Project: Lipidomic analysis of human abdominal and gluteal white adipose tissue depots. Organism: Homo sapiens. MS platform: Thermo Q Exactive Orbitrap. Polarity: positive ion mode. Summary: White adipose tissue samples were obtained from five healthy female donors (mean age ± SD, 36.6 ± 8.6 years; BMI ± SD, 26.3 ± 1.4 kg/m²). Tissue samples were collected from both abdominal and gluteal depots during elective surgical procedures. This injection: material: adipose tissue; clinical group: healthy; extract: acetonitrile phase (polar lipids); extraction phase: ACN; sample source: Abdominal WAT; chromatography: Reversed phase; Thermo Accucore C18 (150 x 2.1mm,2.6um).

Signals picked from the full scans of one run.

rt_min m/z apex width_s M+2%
5.70 439.151 1.7e5 16 -
5.70 688.500 1.5e5 13 -
5.70 310.311 1.5e5 26 -
5.70 659.289 1.3e5 19 -
5.70 518.406 1.3e5 42 -
5.70 474.380 1.3e5 53 -
5.70 460.365 1.3e5 152 -
5.70 453.862 1.1e5 259 -
5.70 426.843 1.1e5 336 -
5.70 507.367 1.1e5 16 -
5.70 369.889 1.0e5 291 -
5.70 494.831 9.6e4 296 -
5.70 490.375 8.6e4 13 -
5.70 493.123 8.2e4 339 -
5.70 294.241 8.1e4 21 -
5.70 257.100 8.0e4 13 -
5.70 257.191 6.5e4 32 -
5.70 521.850 6.4e4 56 -
5.74 814.559 3.3e5 16 -
5.74 992.747 2.7e5 34 -
5.74 640.395 1.7e5 317 -
5.74 385.874 1.1e5 342 -
5.74 405.301 9.1e4 29 -
5.74 307.857 8.2e4 339 -
5.74 263.238 7.1e4 157 -
5.74 427.847 6.8e4 13 -
5.74 411.173 6.7e4 262 -
5.79 402.358 5.7e5 11 -
5.79 259.191 5.3e5 11 -
5.79 948.721 3.2e5 37 -
5.79 436.400 1.9e5 18 -
5.79 760.475 1.5e5 19 -
5.79 288.254 9.6e4 363 -
5.79 315.254 6.9e4 19 -
5.83 767.389 4.7e5 67 23
5.83 311.930 1.4e5 304 -
5.83 600.521 1.0e5 291 -
5.83 560.873 7.4e4 206 -
5.83 641.839 6.8e4 72 -
5.83 304.896 5.2e4 37 -
5.87 461.364 4.6e5 53 -
5.87 510.393 4.5e5 11 -
5.87 521.378 4.4e5 11 -
5.87 904.695 4.1e5 29 -
5.87 498.301 4.0e5 11 -
5.87 823.605 3.1e5 13 -
5.87 412.307 3.0e5 16 -
5.87 495.328 1.9e5 13 -
5.87 519.360 1.7e5 21 -
5.87 336.326 1.7e5 19 -
5.87 290.867 1.6e5 350 -
5.87 640.896 1.4e5 291 -
5.87 259.133 9.8e4 249 -
5.87 448.337 8.0e4 16 -
5.87 376.270 7.2e4 27 -
5.87 446.889 7.1e4 56 -
5.87 414.868 7.0e4 152 -
5.87 470.350 7.0e4 19 -
5.92 829.618 2.9e5 21 -
5.92 497.259 1.1e5 40 -
5.92 389.589 8.1e4 144 -
5.96 860.668 4.3e5 48 -
5.96 458.421 2.7e5 11 -
5.96 298.311 2.1e5 16 -
5.96 824.663 1.9e5 21 -
5.96 392.374 1.3e5 61 -
5.96 427.283 6.6e4 27 -
5.96 257.137 6.6e4 56 -
6.01 419.332 2.6e5 13 -
6.01 397.320 1.8e5 16 -
6.01 324.218 1.4e5 366 -
6.05 463.379 4.2e5 11 -
6.05 816.642 4.0e5 48 -
6.05 478.179 2.7e5 51 23
6.05 485.362 1.4e5 21 -
6.05 837.658 1.1e5 16 -
6.05 601.441 6.0e4 27 -
6.05 391.830 5.9e4 144 -
6.05 308.280 4.9e4 29 -
6.10 481.285 4.1e5 43 -
6.10 371.102 1.3e5 69 -
6.10 860.598 7.1e4 366 -
6.10 796.549 5.4e4 16 -
6.10 274.275 5.3e4 16 -
6.14 772.616 4.1e5 45 -
6.14 309.206 9.0e4 369 -
6.14 490.346 8.6e4 37 -
6.14 421.337 7.5e4 51 -
6.14 553.896 7.4e4 24 -
6.14 417.347 5.5e4 24 -
6.14 289.274 5.0e4 16 -
6.19 435.348 1.6e5 11 -
6.19 400.182 1.2e5 236 -
6.19 538.146 9.1e4 29 -
6.19 561.365 5.1e4 19 -
6.23 876.575 5.3e5 11 -
6.23 728.590 3.8e5 48 -
6.23 881.531 3.2e5 11 -
6.23 482.289 1.3e5 53 -
6.23 317.116 7.1e4 48 -
6.28 935.578 3.6e5 11 -
6.28 951.552 2.8e5 11 -
6.28 930.623 2.3e5 11 -
6.28 454.463 8.0e4 32 -
6.28 282.280 5.7e4 19 -
6.28 334.876 5.6e4 24 -
6.28 513.420 5.4e4 51 -
6.32 751.621 3.3e5 21 -
6.32 707.595 3.0e5 11 -
6.32 358.855 1.2e5 366 -
6.37 457.273 4.9e5 53 -
6.37 684.564 3.6e5 43 -
6.37 686.522 3.5e5 11 -
6.37 747.364 1.2e5 40 -
6.37 546.438 6.8e4 13 -
6.37 441.889 5.6e4 150 -
6.41 822.484 3.8e5 8 -
6.41 731.390 3.3e5 43 -
6.41 809.458 9.2e4 56 -
6.41 270.215 4.8e4 21 -
6.45 801.554 4.2e5 11 -
6.45 640.537 3.9e5 43 -
6.45 499.305 7.9e4 54 -
6.45 776.498 7.8e4 11 -
6.45 661.467 7.0e4 19 -
6.50 744.445 5.1e5 29 -
6.50 694.420 3.8e5 13 -
6.50 565.406 3.7e5 11 -
6.50 425.448 3.1e5 13 -
6.50 749.400 2.8e5 24 -
6.50 739.478 2.3e5 13 -
6.50 726.434 2.0e5 35 -
6.50 693.412 1.9e5 13 -
6.50 324.327 1.3e5 67 -
6.50 727.477 1.2e5 21 -
6.50 710.440 1.1e5 11 -
6.50 721.428 1.1e5 19 -
6.50 557.347 6.2e4 13 -
6.50 552.393 5.7e4 11 -
6.50 437.436 5.7e4 27 -
6.54 583.303 6.2e5 11 -
6.54 656.392 5.5e5 11 -
6.54 433.198 5.3e5 11 -
6.54 319.227 5.0e5 11 -
6.54 732.374 2.4e5 13 -
6.54 733.379 1.8e5 27 -
6.54 386.400 1.4e5 29 -
6.54 772.477 1.3e5 21 -
6.54 260.158 8.0e4 107 -
6.54 315.254 5.8e4 37 -
6.59 596.511 4.1e5 32 -
6.59 644.495 7.2e4 203 -
6.59 327.346 5.6e4 40 -
6.59 268.200 5.1e4 46 -
6.63 521.851 6.8e4 147 -
6.63 293.175 6.1e4 59 -
6.63 822.566 5.6e4 13 -
6.63 274.275 4.9e4 29 -
6.63 298.246 4.8e4 40 -
6.68 467.351 3.9e5 8 -
6.68 427.358 3.8e5 11 -
6.68 796.550 1.3e5 19 -
6.68 375.845 7.2e4 142 -
6.68 269.175 5.8e4 29 -
6.72 939.552 5.5e5 8 -
6.72 552.485 3.7e5 40 -
6.72 818.592 3.7e5 32 -
6.72 512.385 1.2e5 11 -
6.72 495.891 9.9e4 40 -
6.72 513.389 9.7e4 48 -
6.72 561.365 5.7e4 16 -
6.76 775.570 2.8e5 32 -
6.76 556.423 6.5e4 16 -
6.81 409.311 5.4e5 13 -
6.81 471.288 1.4e5 40 -
6.81 497.425 5.7e4 83 -
6.81 411.120 4.7e4 46 -
6.81 252.051 4.5e4 21 -
6.85 478.390 4.4e5 59 -
6.85 443.833 6.6e4 126 -
6.85 334.876 6.2e4 102 -
6.85 376.271 5.2e4 64 -
6.85 579.809 5.1e4 48 -
6.90 508.459 3.7e5 43 -
6.90 798.566 2.3e5 43 -
6.90 441.442 1.6e5 16 -
6.94 360.325 6.1e5 11 -
6.94 277.217 1.2e5 30 -
6.94 399.348 7.7e4 56 -
6.94 256.963 6.5e4 147 -
6.94 601.441 4.6e4 24 -
6.99 485.362 1.6e5 19 -
6.99 518.406 1.2e5 86 -
6.99 589.839 5.1e4 43 -
7.03 327.254 5.1e5 40 -
7.03 434.376 2.6e5 11 -
7.03 502.412 2.0e5 40 -
7.03 437.876 1.8e5 277 -
7.03 456.358 1.4e5 16 -
7.03 422.883 1.0e5 275 -
